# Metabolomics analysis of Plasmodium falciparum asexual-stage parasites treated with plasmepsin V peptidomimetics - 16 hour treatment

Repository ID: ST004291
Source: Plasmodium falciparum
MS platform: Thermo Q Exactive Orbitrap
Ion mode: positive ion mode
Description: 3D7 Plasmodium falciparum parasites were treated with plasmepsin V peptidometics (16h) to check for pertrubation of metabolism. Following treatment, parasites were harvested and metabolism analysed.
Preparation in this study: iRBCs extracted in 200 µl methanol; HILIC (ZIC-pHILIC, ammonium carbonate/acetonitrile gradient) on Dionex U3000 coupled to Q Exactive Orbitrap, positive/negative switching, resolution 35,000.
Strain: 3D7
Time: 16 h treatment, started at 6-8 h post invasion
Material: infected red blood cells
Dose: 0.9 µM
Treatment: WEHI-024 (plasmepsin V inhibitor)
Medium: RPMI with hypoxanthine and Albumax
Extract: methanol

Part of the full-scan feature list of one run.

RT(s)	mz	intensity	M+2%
772	278.961	4.3e4	-
772	433.167	3.9e4	-
773	213.016	9.4e4	-
773	221.113	6.3e4	-
773	596.217	4.0e4	-
774	256.979	9.3e4	-
774	261.108	8.5e4	-
774	407.110	4.0e4	-
775	223.634	4.4e4	-
776	114.091	8.2e4	-
776	386.132	6.6e4	-
776	230.042	6.3e4	-
776	238.092	5.9e4	-
776	212.178	4.0e4	-
776	183.101	3.7e4	-
777	156.102	4.9e4	-
777	340.314	4.5e4	-
777	223.019	3.9e4	-
777	318.899	3.4e4	-
777	268.892	3.3e4	-
778	177.087	7.1e4	-
778	289.048	4.9e4	-
778	233.063	3.8e4	-
778	330.999	3.8e4	-
779	175.108	1.3e5	-
779	178.071	8.0e4	-
779	213.177	3.8e4	-
779	312.217	3.3e4	-
780	181.070	6.9e4	-
780	201.037	3.7e4	-
780	186.076	3.4e4	-
781	366.133	2.7e5	-
781	212.132	1.4e5	-
781	340.337	9.2e4	-
781	212.051	6.2e4	-
781	190.107	5.2e4	-
781	453.461	4.8e4	-
781	274.910	4.6e4	-
781	340.718	4.4e4	-
781	176.092	4.3e4	-
